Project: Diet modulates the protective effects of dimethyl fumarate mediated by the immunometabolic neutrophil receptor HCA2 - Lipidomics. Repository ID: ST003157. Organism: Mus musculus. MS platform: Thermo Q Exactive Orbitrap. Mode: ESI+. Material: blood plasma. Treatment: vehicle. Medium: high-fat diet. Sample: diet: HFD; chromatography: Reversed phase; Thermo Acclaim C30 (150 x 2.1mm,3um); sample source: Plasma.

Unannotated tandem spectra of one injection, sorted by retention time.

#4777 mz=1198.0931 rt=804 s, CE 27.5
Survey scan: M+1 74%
1. 91.9526  3
2. 609.5336  3
3. 610.5417  100

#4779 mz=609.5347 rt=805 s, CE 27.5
1. 91.9507  16
2. 113.0981  3
3. 135.1078  3
4. 349.2455  3
5. 609.5356  100

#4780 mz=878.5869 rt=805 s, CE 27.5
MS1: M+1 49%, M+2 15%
1. 73.9456  3
2. 86.0968  27
3. 91.9507  15
4. 146.9823  100
5. 184.0742  5
6. 239.9089  4
7. 605.5510  21
8. 627.5336  70
9. 751.5251  28
10. 810.6040  25

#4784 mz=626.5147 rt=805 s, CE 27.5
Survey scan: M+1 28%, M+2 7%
1. 90.8593  16
2. 91.9540  41
3. 154.0499  14
4. 250.2532  15
5. 262.2533  100
6. 424.8066  13
7. 447.8533  15
8. 477.5567  14
9. 540.8232  14
10. 603.1135  19

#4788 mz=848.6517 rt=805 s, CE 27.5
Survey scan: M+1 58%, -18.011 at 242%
1. 62.9279  4
2. 86.0968  9
3. 91.9516  19
4. 111.8631  4
5. 143.0868  4
6. 146.9822  12
7. 184.0740  100
8. 240.7819  5
9. 263.8770  4
10. 360.1891  5

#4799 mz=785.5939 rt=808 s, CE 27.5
1. 86.0966  3
2. 184.0740  100

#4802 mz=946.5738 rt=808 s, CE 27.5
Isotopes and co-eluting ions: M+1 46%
1. 86.0970  86
2. 91.9484  66
3. 91.9543  57
4. 146.9820  100
5. 491.6809  32
6. 492.1742  34
7. 532.3496  35
8. 605.5576  37
9. 627.5307  54
10. 915.3508  33

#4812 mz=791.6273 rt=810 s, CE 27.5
1. 91.9510  14
2. 184.0739  95
3. 185.0774  33
4. 186.0777  24
5. 252.2699  9
6. 262.2538  18
7. 263.2570  14
8. 264.2695  100
9. 265.2729  59
10. 282.2798  9

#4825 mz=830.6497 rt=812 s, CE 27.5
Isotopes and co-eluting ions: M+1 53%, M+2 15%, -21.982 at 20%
1. 91.9507  3
2. 114.9573  1
3. 145.0495  1
4. 146.9822  1
5. 184.0741  1
6. 313.2057  1
7. 343.0406  1
8. 767.6111  1
9. 769.5795  1
10. 830.6510  100

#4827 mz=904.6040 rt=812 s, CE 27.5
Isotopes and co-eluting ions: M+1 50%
1. 86.0969  32
2. 91.9491  11
3. 146.9822  100
4. 177.8967  6
5. 514.7472  6
6. 599.6078  7
7. 631.5660  25
8. 653.5492  73
9. 777.5491  32
10. 836.6154  29

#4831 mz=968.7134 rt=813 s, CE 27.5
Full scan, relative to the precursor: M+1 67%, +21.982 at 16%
1. 91.9491  100
2. 91.9552  64
3. 219.1759  37
4. 361.2761  60
5. 425.0042  34
6. 460.4872  30
7. 927.3499  40

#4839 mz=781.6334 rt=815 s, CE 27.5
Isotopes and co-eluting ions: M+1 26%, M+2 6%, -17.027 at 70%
1. 86.0966  6
2. 91.9505  12
3. 101.1150  3
4. 146.9823  10
5. 184.0741  100
6. 185.0777  10
7. 403.3098  3

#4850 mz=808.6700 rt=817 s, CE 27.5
1. 86.0966  34
2. 91.9484  8
3. 91.9543  9
4. 146.9821  69
5. 184.0741  100
6. 264.2683  21
7. 603.5294  8
8. 624.5675  8
9. 625.5714  44
10. 749.5544  16

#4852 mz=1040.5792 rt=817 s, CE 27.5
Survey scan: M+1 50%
1. 91.9508  67
2. 146.9821  93
3. 165.1809  21
4. 204.1873  22
5. 388.3936  20
6. 594.0003  22
7. 631.5616  39
8. 653.5527  100
9. 777.5363  64
10. 836.6097  56

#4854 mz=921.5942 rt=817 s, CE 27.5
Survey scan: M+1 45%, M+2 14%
1. 86.0965  39
2. 91.9543  57
3. 146.9821  100
4. 173.1509  26
5. 189.0210  27
6. 232.2080  29
7. 653.5461  88
8. 777.5318  41

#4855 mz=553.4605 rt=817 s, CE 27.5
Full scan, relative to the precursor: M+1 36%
1. 57.9872  26
2. 77.8960  24
3. 91.9533  57
4. 223.2299  27
5. 553.4604  100

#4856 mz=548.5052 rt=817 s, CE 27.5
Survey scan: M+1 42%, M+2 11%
1. 81.9841  44
2. 91.9491  100
3. 91.9542  58
4. 130.1088  38
5. 172.1070  45
6. 198.1234  45
7. 227.7395  50
8. 270.2096  53
9. 539.3475  52

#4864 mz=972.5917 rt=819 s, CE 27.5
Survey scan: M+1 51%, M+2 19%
1. 86.0968  32
2. 91.9494  34
3. 146.9822  76
4. 166.8159  12
5. 239.8718  12
6. 631.5645  20
7. 653.5523  100
8. 777.5342  34
9. 807.2764  12
10. 836.6076  31

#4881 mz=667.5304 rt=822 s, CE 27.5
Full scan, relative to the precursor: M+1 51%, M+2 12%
1. 91.9532  74
2. 290.0903  28
3. 651.0527  30
4. 667.5272  100

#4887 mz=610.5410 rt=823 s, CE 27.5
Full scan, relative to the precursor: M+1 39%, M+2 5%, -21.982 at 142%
1. 91.9504  42
2. 395.1804  15
3. 545.8932  18
4. 610.5414  100

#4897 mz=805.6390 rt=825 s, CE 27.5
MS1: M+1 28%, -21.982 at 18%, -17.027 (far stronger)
1. 57.0369  4
2. 60.0740  6
3. 91.9533  20
4. 92.9831  5
5. 95.0451  6
6. 146.9825  7
7. 184.0741  24
8. 190.8237  5
9. 304.0399  6
10. 805.6363  100

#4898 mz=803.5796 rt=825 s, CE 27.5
1. 71.0859  4
2. 85.1014  3
3. 91.9494  6
4. 91.9552  5
5. 120.9666  6
6. 164.0089  6
7. 184.0739  100
8. 185.0771  13
9. 662.5560  8
10. 760.5283  5

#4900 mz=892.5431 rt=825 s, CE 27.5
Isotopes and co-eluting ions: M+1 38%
1. 85.8980  10
2. 91.9532  38
3. 93.1135  10
4. 146.9825  18
5. 167.9807  18
6. 182.8849  13
7. 184.0741  25
8. 335.8633  13
9. 481.0465  13
10. 824.5565  100

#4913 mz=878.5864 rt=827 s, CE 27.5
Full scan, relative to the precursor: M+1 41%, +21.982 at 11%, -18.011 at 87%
1. 86.0965  22
2. 91.9495  49
3. 110.8589  19
4. 146.9822  100
5. 184.0739  34
6. 184.1116  18
7. 605.5469  27
8. 627.5270  61
9. 810.5879  27
10. 814.5329  18

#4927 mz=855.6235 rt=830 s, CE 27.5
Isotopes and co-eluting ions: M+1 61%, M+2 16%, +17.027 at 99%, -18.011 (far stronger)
1. 79.9158  31
2. 91.9485  100
3. 91.9544  69
4. 122.0754  35
5. 127.1131  45
6. 184.0730  46
7. 324.7299  49

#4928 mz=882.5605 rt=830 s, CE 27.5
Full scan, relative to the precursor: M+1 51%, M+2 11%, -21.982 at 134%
1. 77.9371  13
2. 91.9509  48
3. 250.1639  14
4. 253.7527  13
5. 352.0645  15
6. 466.0888  14
7. 651.2958  14
8. 882.5663  100

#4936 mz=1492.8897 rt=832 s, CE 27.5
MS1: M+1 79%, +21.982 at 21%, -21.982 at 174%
1. 982.7221  9
2. 1185.7996  100
3. 1448.8948  4

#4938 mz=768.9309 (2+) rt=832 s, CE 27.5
1. 131.7553  7
2. 184.0736  31
3. 242.0645  5
4. 352.0622  63
5. 768.9260  13
6. 982.7078  11
7. 1185.7997  100
8. 1186.7866  15
9. 1496.8165  6
10. 1514.8457  10

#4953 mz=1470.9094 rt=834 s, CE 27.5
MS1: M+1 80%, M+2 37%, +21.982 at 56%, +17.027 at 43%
1. 126.0553  26
2. 138.0554  22
3. 144.0659  26
4. 168.0664  10
5. 186.0767  54
6. 204.0873  100
7. 264.2693  71
8. 282.2798  9
9. 290.0880  15
10. 618.6212  13

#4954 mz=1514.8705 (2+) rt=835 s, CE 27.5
1. 238.4675  5
2. 293.6418  4
3. 352.0622  12
4. 982.7198  10
5. 1185.8015  100
6. 1293.7894  12
7. 1313.3013  7
8. 1496.8635  18
9. 1514.8782  46
10. 2026.7789  8

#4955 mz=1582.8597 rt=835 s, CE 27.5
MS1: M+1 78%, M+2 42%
1. 116.0671  13
2. 122.4561  12
3. 136.4186  16
4. 207.6476  16
5. 283.4550  23
6. 352.0630  25
7. 678.8120  21
8. 1185.8033  100
9. 1188.8763  26

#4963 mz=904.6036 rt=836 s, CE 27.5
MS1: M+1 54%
1. 86.0967  35
2. 91.9488  33
3. 91.9550  19
4. 146.9823  100
5. 478.9617  14
6. 631.5617  24
7. 653.5443  80
8. 777.5383  28
9. 778.6948  14
10. 836.6106  33

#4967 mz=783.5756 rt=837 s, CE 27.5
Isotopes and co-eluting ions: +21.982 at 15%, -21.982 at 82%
1. 86.0968  4
2. 91.9525  21
3. 146.9819  7
4. 184.0740  100
5. 185.0772  16
6. 218.7742  5
7. 245.9138  4
8. 397.8880  4
9. 498.0576  5
10. 741.4836  4

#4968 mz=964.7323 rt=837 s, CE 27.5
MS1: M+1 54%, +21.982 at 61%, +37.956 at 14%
1. 91.9514  79
2. 131.9246  18
3. 175.8623  18
4. 264.2701  26
5. 282.2799  28
6. 300.2892  30
7. 340.3570  22
8. 622.6168  100
9. 632.4790  23
10. 871.0142  22

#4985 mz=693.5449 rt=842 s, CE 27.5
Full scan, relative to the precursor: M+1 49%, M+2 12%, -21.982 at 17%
1. 60.0275  2
2. 77.0601  5
3. 91.9519  10
4. 220.8608  2
5. 261.2068  3
6. 339.2916  3
7. 355.2621  4
8. 411.2876  3
9. 506.7100  2
10. 693.5438  100

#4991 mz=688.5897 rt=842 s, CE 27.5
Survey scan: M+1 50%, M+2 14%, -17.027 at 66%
1. 66.9119  38
2. 69.9225  36
3. 91.9487  100
4. 91.9549  78
5. 211.1689  43
6. 339.2913  70

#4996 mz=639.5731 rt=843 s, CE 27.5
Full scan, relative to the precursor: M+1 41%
1. 69.0339  45
2. 81.0704  100
3. 91.9491  95
4. 91.9550  99
5. 105.0713  65
6. 107.0863  66
7. 109.1022  49
8. 119.0183  51
9. 224.9678  45
10. 307.3041  63

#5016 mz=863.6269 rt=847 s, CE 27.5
1. 86.0969  29
2. 91.9476  18
3. 91.9539  38
4. 146.9829  34
5. 184.0750  20
6. 297.7448  12
7. 316.1809  13
8. 612.5720  100
9. 736.5661  56
10. 795.6321  16

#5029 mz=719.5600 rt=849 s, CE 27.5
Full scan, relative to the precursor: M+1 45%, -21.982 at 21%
1. 71.9710  16
2. 91.9495  58
3. 111.0898  20
4. 125.9095  18
5. 173.1843  22
6. 185.1169  19
7. 248.2688  22
8. 505.1020  21
9. 581.1849  25
10. 719.5613  100

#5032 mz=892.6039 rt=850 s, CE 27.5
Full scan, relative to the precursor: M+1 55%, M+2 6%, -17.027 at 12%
1. 86.0967  29
2. 91.9510  44
3. 146.9825  62
4. 184.0734  100
5. 258.0659  11
6. 445.3035  13
7. 619.5673  22
8. 641.5463  38
9. 765.5400  22
10. 824.5621  32

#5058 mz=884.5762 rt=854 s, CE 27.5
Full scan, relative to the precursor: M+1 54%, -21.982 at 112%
1. 71.9789  8
2. 91.9491  30
3. 91.9552  21
4. 243.9967  24
5. 250.1859  9
6. 884.5777  100

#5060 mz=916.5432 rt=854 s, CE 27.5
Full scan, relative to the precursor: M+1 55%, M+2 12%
1. 91.9508  31
2. 100.8977  9
3. 184.0741  22
4. 316.3122  10
5. 338.6746  10
6. 414.7397  9
7. 848.5582  100

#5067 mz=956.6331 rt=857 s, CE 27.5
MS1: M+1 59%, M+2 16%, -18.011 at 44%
1. 68.9696  23
2. 86.0966  41
3. 91.9527  100
4. 146.9819  90
5. 153.9623  27
6. 267.2439  25
7. 309.2809  26
8. 518.7822  27
9. 705.5762  98
10. 888.6408  44

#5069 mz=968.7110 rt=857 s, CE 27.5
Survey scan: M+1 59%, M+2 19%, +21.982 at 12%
1. 91.9488  68
2. 91.9550  52
3. 109.0546  21
4. 219.1748  51
5. 309.2792  34
6. 387.2893  100
7. 404.2253  27

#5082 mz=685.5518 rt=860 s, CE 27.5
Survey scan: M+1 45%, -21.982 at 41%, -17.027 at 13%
1. 56.8758  21
2. 90.4512  26
3. 91.9512  100

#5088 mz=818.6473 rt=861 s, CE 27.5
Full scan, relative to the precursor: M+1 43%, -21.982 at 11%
1. 69.0270  5
2. 90.9607  6
3. 91.9511  18
4. 125.0004  5
5. 184.0737  84
6. 207.8212  5
7. 412.9220  6
8. 620.0911  5
9. 795.7060  5
10. 818.6486  100

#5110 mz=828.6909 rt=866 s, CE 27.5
1. 60.0449  3
2. 86.0964  4
3. 91.9503  11
4. 184.0740  100
5. 194.0835  3
6. 264.2679  4
7. 282.2831  3
8. 300.2922  5
9. 648.6263  9
10. 807.4771  4

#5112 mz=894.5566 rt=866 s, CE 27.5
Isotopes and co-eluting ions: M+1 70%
1. 91.9495  19
2. 167.8733  6
3. 167.9801  13
4. 204.7912  6
5. 220.1865  6
6. 635.7226  7
7. 643.5629  7
8. 715.1918  6
9. 723.8500  7
10. 826.5724  100

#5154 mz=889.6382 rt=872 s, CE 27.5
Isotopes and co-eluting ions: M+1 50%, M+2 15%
1. 70.9537  5
2. 86.0968  23
3. 91.9532  14
4. 146.9825  17
5. 638.5864  100
6. 762.5804  53
7. 779.6263  6
8. 821.6506  13
9. 842.6487  5
10. 853.8824  6

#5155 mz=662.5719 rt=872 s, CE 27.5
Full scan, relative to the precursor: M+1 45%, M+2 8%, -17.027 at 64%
1. 52.4677  19
2. 57.4839  21
3. 61.8488  18
4. 74.2583  20
5. 91.9503  100
6. 140.6455  20
7. 185.5406  22
8. 195.6700  21
9. 204.3518  22
10. 243.8732  24

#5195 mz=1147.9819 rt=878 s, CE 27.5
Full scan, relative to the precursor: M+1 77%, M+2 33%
1. 91.9519  37
2. 98.9325  11
3. 114.9776  12
4. 124.8642  11
5. 272.9644  12
6. 553.4594  14
7. 617.5129  100
8. 735.9905  13
9. 848.6672  13

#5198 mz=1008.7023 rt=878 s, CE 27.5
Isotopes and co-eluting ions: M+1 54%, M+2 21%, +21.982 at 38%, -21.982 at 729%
1. 91.9493  56
2. 91.9552  43
3. 113.9932  19
4. 184.0750  22
5. 197.2391  23
6. 309.2818  38
7. 590.8260  24
8. 649.5172  100

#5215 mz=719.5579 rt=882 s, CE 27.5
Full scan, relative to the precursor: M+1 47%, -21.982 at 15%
1. 55.9955  8
2. 91.9536  27
3. 123.1661  8
4. 179.8259  9
5. 184.0742  39
6. 689.9389  11
7. 719.5601  100

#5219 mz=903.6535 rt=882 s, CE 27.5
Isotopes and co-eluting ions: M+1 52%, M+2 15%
1. 86.0967  21
2. 91.9515  9
3. 146.9821  15
4. 184.0734  4
5. 652.6022  100
6. 776.5952  58
7. 835.6662  13

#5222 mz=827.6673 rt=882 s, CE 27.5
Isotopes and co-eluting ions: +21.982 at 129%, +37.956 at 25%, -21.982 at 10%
1. 91.9493  6
2. 184.0741  100
3. 185.0771  19
4. 186.0789  11
5. 419.0549  3

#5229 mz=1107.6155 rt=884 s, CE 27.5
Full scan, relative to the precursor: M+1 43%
1. 86.0965  21
2. 91.9526  38
3. 146.9827  15
4. 365.3460  10
5. 652.6021  100
6. 706.2802  12
7. 776.5943  64
8. 835.6617  40
9. 860.2538  10
10. 1061.9940  12

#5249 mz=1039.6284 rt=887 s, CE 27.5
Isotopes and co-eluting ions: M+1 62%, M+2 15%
1. 86.0968  18
2. 91.9539  23
3. 146.9825  9
4. 199.9664  7
5. 626.5084  8
6. 652.6031  100
7. 776.5946  79
8. 835.6702  35
9. 847.6655  9

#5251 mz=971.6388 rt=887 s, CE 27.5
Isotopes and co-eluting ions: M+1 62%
1. 86.0966  20
2. 91.9479  5
3. 91.9541  8
4. 146.9824  10
5. 652.6036  100
6. 776.5973  51
7. 835.6781  14

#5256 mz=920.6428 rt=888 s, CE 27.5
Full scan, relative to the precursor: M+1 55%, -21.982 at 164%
1. 86.0968  12
2. 91.9512  27
3. 141.8379  10
4. 144.9885  9
5. 146.9824  21
6. 307.0383  9
7. 615.8578  11
8. 652.6028  100
9. 776.5955  68
10. 835.6615  24

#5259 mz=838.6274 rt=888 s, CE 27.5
1. 86.0966  41
2. 87.1000  11
3. 91.9516  13
4. 146.9821  42
5. 184.0738  55
6. 653.6066  29
7. 654.6093  40
8. 655.6133  100
9. 778.5971  9
10. 779.6022  40

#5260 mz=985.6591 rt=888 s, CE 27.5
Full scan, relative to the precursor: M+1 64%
1. 86.0967  20
2. 91.9521  100
3. 269.3034  21
4. 399.3646  20
5. 421.4551  21
6. 585.8395  22
7. 652.6011  98
8. 736.0843  21
9. 776.5902  55
10. 779.4315  23

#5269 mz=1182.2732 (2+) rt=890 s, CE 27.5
1. 352.0607  14
2. 652.6023  100
3. 653.6089  34
4. 776.5966  70
5. 777.6014  25
6. 835.6677  33
7. 1199.8164  88
8. 1200.8141  58
9. 1528.8850  21
10. 1529.8937  21

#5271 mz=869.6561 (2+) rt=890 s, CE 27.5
1. 184.0739  100
2. 243.1670  13
3. 356.9681  14
4. 379.4435  14
5. 568.5226  13
6. 781.5658  15
7. 811.0554  18
8. 958.2697  20
9. 1236.8491  20
10. 1720.2494  20

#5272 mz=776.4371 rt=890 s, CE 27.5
1. 91.9484  7
2. 91.9544  7
3. 146.9822  19
4. 184.0740  100
5. 185.0774  20
6. 186.0797  5
7. 352.0624  22
8. 652.6020  62
9. 727.8733  4
10. 731.3724  4

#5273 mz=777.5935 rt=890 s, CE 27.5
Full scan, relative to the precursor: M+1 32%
1. 91.9493  47
2. 146.9824  35
3. 182.2143  13
4. 184.0739  100
5. 185.0776  28
6. 186.0800  21
7. 247.2218  16
8. 509.4411  15
9. 653.6050  98
10. 728.8836  14

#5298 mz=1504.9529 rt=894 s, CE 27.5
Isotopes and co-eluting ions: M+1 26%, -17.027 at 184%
1. 126.0554  29
2. 138.0556  19
3. 144.0659  22
4. 186.0768  46
5. 187.0800  15
6. 204.0873  100
7. 205.0906  29
8. 264.2688  61
9. 265.2729  37
10. 266.2776  12

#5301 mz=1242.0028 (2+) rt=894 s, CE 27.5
1. 652.6024  100
2. 653.6068  24
3. 776.5956  96
4. 777.5985  29
5. 835.6685  54
6. 836.6719  21

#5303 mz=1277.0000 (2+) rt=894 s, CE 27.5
1. 373.5045  5
2. 473.1636  6
3. 652.6022  98
4. 653.6063  55
5. 654.6138  8
6. 776.5959  100
7. 777.5981  65
8. 778.6077  11
9. 835.6690  62
10. 836.6677  42

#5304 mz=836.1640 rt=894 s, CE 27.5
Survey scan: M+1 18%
1. 86.0967  37
2. 91.9507  18
3. 146.9824  30
4. 612.6077  4
5. 652.6027  100
6. 653.6060  28
7. 776.5963  28
8. 777.5957  5

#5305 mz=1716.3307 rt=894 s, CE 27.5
1. 146.9823  11
2. 652.5999  91
3. 653.6077  32
4. 776.5915  100
5. 777.5955  47
6. 835.6708  45
7. 836.6837  18
8. 1007.7543  14
9. 1170.9415  16
10. 1444.4047  11

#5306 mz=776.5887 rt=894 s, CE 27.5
1. 91.9538  32
2. 146.9817  24
3. 167.0558  20
4. 184.0740  100
5. 225.0444  19
6. 239.0950  41
7. 240.0972  18
8. 241.0922  25
9. 352.0620  31
10. 652.6022  77

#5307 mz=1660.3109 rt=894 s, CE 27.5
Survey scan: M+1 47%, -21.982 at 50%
1. 554.6251  20
2. 652.6041  100
3. 653.6060  69
4. 689.2030  23
5. 776.5983  70
6. 787.5673  24
7. 835.6571  38
8. 995.8881  28
9. 1067.3486  28
10. 1108.4982  26

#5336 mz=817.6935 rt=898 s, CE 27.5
1. 86.0967  4
2. 184.0740  100
3. 185.0776  15
4. 186.0789  3

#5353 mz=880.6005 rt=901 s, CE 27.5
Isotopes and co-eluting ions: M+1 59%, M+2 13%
1. 86.0968  29
2. 91.9496  9
3. 91.9546  7
4. 146.9822  100
5. 184.0740  13
6. 469.2715  5
7. 607.5701  31
8. 629.5466  54
9. 753.5416  36
10. 812.6091  24

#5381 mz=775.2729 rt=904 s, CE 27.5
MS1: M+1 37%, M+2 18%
1. 91.9485  6
2. 91.9544  5
3. 167.0561  10
4. 184.0740  100
5. 185.0785  7
6. 225.0437  10
7. 239.0952  15
8. 240.0962  9
9. 241.0941  4
10. 299.0608  5

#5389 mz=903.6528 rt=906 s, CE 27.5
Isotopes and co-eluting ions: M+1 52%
1. 86.0967  21
2. 91.9509  22
3. 108.8472  3
4. 146.9822  17
5. 184.0741  10
6. 482.7670  3
7. 652.6023  100
8. 776.5960  56
9. 835.6611  13
10. 844.7014  4

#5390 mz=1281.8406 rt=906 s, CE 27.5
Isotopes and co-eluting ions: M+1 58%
1. 91.9487  68
2. 91.9551  41
3. 146.9827  21
4. 242.3066  22
5. 264.2691  100
6. 626.5844  34
7. 627.5881  28
8. 751.5775  35
9. 779.6340  25
10. 857.1313  24

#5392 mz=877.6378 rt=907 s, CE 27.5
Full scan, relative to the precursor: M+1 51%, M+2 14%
1. 86.0967  25
2. 91.9520  6
3. 146.9823  16
4. 184.0738  41
5. 185.0774  4
6. 626.5865  100
7. 750.5797  66
8. 809.6529  15

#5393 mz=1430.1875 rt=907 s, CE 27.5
1. 99.9578  4
2. 106.8876  4
3. 146.9822  14
4. 384.0259  4
5. 626.4885  6
6. 626.5865  100
7. 627.5914  5
8. 723.6166  5
9. 750.5799  76
10. 809.6557  28

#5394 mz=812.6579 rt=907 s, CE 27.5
1. 71.0859  4
2. 86.0967  32
3. 95.0860  4
4. 146.9822  100
5. 184.0739  18
6. 469.2729  4
7. 607.5676  21
8. 628.5960  4
9. 629.5405  28
10. 753.5529  10

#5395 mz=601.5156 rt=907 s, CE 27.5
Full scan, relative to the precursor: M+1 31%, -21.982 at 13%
1. 70.0097  4
2. 91.9517  19
3. 97.0611  4
4. 110.9310  3
5. 123.8768  4
6. 335.2416  4
7. 361.2151  4
8. 396.8670  5
9. 475.0603  4
10. 601.5183  100

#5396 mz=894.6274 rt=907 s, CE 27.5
1. 86.0967  16
2. 91.9537  14
3. 146.9825  17
4. 167.9805  12
5. 184.0740  57
6. 185.0776  16
7. 626.5850  54
8. 750.5824  34
9. 809.6466  11
10. 826.5739  100

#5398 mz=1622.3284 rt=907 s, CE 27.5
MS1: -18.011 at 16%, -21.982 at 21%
1. 146.9818  23
2. 626.5864  100
3. 627.5875  42
4. 652.5992  86
5. 653.6085  37
6. 750.5833  61
7. 751.5845  48
8. 776.5979  56
9. 777.5953  43
10. 835.6729  18

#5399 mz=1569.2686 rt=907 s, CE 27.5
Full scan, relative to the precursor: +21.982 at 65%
1. 184.0739  100
2. 626.5865  4
3. 750.5849  4

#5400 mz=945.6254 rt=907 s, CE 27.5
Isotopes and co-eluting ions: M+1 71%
1. 86.0967  19
2. 91.9522  15
3. 146.9824  12
4. 321.8227  4
5. 598.4439  4
6. 626.5863  100
7. 750.5817  59
8. 756.9997  4
9. 809.6549  18
10. 867.8148  3

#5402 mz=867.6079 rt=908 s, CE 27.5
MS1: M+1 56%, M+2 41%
1. 86.0967  41
2. 91.9514  83
3. 146.9820  22
4. 184.0741  93
5. 469.2859  12
6. 530.9083  11
7. 552.0677  13
8. 626.5864  100
9. 750.5826  83
10. 809.6436  22

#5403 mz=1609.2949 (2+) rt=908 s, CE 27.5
1. 626.5897  65
2. 750.5823  100
3. 776.6027  22
4. 809.6591  70
5. 810.6539  22
6. 826.5811  35
7. 827.5854  23
8. 1294.4946  21
9. 2014.1306  20
10. 2802.3010  24

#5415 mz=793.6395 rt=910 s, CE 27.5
1. 184.0739  31
2. 185.0775  12
3. 186.0786  7
4. 252.2695  11
5. 253.2729  7
6. 264.2693  100
7. 265.2728  60
8. 282.2802  7
9. 283.2834  5
10. 615.6262  5

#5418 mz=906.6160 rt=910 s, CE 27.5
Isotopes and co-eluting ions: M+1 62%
1. 86.0967  33
2. 91.9497  38
3. 146.9823  100
4. 192.1988  16
5. 248.1455  16
6. 427.7635  16
7. 427.8388  18
8. 655.5647  62
9. 838.6402  28
10. 848.2377  21

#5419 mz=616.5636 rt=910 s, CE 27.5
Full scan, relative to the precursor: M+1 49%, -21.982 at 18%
1. 91.9488  16
2. 91.9538  19
3. 91.9931  10
4. 104.0168  9
5. 222.1877  9
6. 247.8238  9
7. 253.2753  10
8. 540.5478  10
9. 616.5628  100

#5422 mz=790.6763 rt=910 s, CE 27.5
1. 86.0966  3
2. 184.0740  100
3. 185.0774  3

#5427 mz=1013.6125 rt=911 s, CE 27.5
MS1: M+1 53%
1. 84.0392  7
2. 86.0966  17
3. 91.9505  44
4. 103.9549  7
5. 146.9822  14
6. 470.5111  9
7. 626.5878  100
8. 654.5502  18
9. 750.5779  100
10. 809.6515  53

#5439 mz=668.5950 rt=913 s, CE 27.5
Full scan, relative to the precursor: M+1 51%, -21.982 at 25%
1. 51.0675  1
2. 72.0989  1
3. 91.9520  3
4. 197.9178  1
5. 390.0614  1
6. 399.6852  1
7. 519.4548  1
8. 530.9910  1
9. 550.8605  1
10. 668.5974  100

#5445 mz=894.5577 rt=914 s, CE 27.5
1. 86.0967  15
2. 91.9517  25
3. 146.9821  11
4. 184.0740  100
5. 185.0775  20
6. 186.0783  6
7. 626.5844  25
8. 750.5706  13
9. 809.6411  7
10. 826.5711  48

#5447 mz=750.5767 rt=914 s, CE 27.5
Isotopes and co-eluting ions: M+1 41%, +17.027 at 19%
1. 91.9475  16
2. 91.9527  63
3. 122.8444  17
4. 146.9823  37
5. 184.0742  32
6. 227.7949  16
7. 272.1436  19
8. 626.5882  100
9. 657.1058  17
10. 667.0533  22

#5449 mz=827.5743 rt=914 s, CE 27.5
1. 86.0967  6
2. 91.9500  9
3. 164.9541  3
4. 167.9800  6
5. 180.8569  3
6. 184.0739  100
7. 185.0776  13
8. 200.2460  4
9. 480.7623  4
10. 827.5742  25

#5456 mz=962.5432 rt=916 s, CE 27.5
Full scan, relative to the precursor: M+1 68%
1. 68.9496  12
2. 91.9498  60
3. 91.9554  27
4. 250.1163  14
5. 295.2471  15
6. 405.4608  15
7. 626.5831  24
8. 750.5761  25
9. 826.5735  100
10. 867.9713  17

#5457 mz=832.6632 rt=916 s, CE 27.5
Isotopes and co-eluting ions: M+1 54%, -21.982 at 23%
1. 91.9526  1
2. 146.9830  1
3. 184.0741  1
4. 652.6073  1
5. 670.6124  1
6. 832.6661  100

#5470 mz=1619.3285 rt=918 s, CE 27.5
1. 403.3416  22
2. 513.8079  22
3. 519.1868  25
4. 581.8799  22
5. 626.5874  100
6. 627.5939  65
7. 750.5798  67
8. 751.5829  50
9. 809.6559  24
10. 1524.0190  30

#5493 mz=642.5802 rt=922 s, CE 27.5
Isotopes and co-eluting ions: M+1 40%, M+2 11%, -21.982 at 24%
1. 57.0704  3
2. 71.0857  7
3. 91.9482  5
4. 91.9541  7
5. 121.0395  3
6. 224.7454  5
7. 320.9311  4
8. 362.2450  4
9. 396.8551  3
10. 642.5823  100

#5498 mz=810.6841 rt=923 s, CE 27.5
1. 86.0967  24
2. 91.9516  5
3. 146.9823  20
4. 184.0739  100
5. 264.2690  20
6. 626.5912  9
7. 627.5911  62
8. 751.5842  21

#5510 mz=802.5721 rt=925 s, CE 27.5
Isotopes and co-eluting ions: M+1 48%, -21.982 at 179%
1. 91.9533  9
2. 167.9805  16
3. 184.0740  100
4. 185.0777  16
5. 185.9910  6
6. 186.0788  6
7. 802.5731  32

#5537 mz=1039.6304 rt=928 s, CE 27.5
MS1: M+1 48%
1. 86.0968  16
2. 91.9481  28
3. 91.9545  29
4. 93.9993  9
5. 133.0856  11
6. 470.7418  10
7. 652.6023  100
8. 704.9080  11
9. 776.5954  64
10. 835.6683  46

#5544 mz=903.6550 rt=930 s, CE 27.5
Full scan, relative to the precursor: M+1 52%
1. 86.0967  21
2. 91.9504  7
3. 146.9823  11
4. 184.0739  25
5. 652.6023  100
6. 776.5945  54
7. 835.6688  14

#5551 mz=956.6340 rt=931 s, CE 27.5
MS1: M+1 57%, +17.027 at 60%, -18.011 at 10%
1. 91.9485  78
2. 91.9544  62
3. 146.9822  77
4. 158.0352  31
5. 201.0663  34
6. 282.2060  34
7. 309.2802  32
8. 327.6916  31
9. 705.5784  100
10. 829.5593  52

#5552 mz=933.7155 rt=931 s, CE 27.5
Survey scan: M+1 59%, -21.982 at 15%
1. 91.9525  83
2. 160.0039  19
3. 309.2809  16
4. 432.8859  18
5. 489.2911  18
6. 633.8541  19
7. 720.6129  18
8. 933.7245  100

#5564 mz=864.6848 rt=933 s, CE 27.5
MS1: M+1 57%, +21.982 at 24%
1. 86.0967  4
2. 91.9498  5
3. 91.9549  5
4. 146.9820  4
5. 184.0739  100
6. 354.9042  3
7. 522.8584  3
8. 806.6418  5
9. 852.1830  4

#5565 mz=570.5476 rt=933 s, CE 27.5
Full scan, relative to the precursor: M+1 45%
1. 57.0704  100
2. 69.0702  56
3. 71.0859  91
4. 81.0701  59
5. 83.0859  82
6. 91.9522  87
7. 95.0861  84
8. 109.1021  61
9. 149.1330  52
10. 570.5471  98

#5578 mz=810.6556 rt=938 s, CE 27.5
1. 86.0967  9
2. 91.9508  6
3. 146.9820  7
4. 184.0740  100
5. 627.5964  12
6. 751.5742  4

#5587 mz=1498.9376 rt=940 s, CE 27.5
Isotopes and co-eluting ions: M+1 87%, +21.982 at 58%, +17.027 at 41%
1. 119.0641  23
2. 126.0554  37
3. 144.0661  43
4. 155.9508  25
5. 186.0769  48
6. 204.0878  100
7. 264.2693  91
8. 747.2735  26
9. 773.5272  29
10. 785.5745  30

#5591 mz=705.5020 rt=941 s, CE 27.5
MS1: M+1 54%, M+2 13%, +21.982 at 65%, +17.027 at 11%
1. 71.0857  36
2. 71.9887  25
3. 91.9513  100
4. 320.1116  26
5. 327.0787  49
6. 359.8254  25
7. 406.8860  26
8. 453.2228  49
9. 579.3599  64
10. 705.5007  31

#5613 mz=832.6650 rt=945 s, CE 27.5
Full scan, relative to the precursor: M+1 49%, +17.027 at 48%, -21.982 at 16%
1. 91.9517  8
2. 131.1175  2
3. 146.9827  3
4. 150.0464  2
5. 184.0750  8
6. 338.2423  2
7. 530.1534  2
8. 649.5175  5
9. 706.1371  2
10. 832.6660  100

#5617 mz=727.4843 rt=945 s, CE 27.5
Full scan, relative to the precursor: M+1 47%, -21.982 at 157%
1. 51.9185  11
2. 82.1075  16
3. 89.0321  13
4. 91.9492  34
5. 91.9551  27
6. 102.9547  15
7. 126.0435  16
8. 727.4778  100

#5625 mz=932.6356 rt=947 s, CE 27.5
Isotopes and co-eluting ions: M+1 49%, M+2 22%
1. 86.0969  32
2. 91.9515  72
3. 146.9823  100
4. 566.9716  20
5. 659.6006  29
6. 681.5804  72
7. 805.5644  35
8. 864.6344  34

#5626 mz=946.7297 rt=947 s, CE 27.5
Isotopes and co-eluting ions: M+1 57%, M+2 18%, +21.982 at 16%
1. 91.9522  65
2. 219.1751  24
3. 287.2805  19
4. 309.2802  17
5. 337.2749  100
6. 392.2939  26
7. 542.2703  18
8. 696.0961  19

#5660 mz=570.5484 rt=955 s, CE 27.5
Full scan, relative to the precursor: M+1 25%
1. 57.0704  53
2. 67.0546  50
3. 71.0859  72
4. 81.0702  47
5. 85.1016  45
6. 91.9538  44
7. 95.0861  73
8. 109.1015  34
9. 121.1017  37
10. 570.5466  100

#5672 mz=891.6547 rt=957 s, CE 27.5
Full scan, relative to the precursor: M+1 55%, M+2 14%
1. 84.9548  4
2. 86.0967  25
3. 91.9537  4
4. 146.9823  17
5. 640.6025  100
6. 764.5959  66
7. 823.6677  13

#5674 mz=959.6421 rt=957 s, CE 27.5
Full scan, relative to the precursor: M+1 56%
1. 86.0967  27
2. 91.9496  12
3. 146.9828  15
4. 461.0849  5
5. 640.6033  100
6. 686.7319  5
7. 764.5963  77
8. 779.7791  5
9. 823.6661  24
10. 858.2217  5
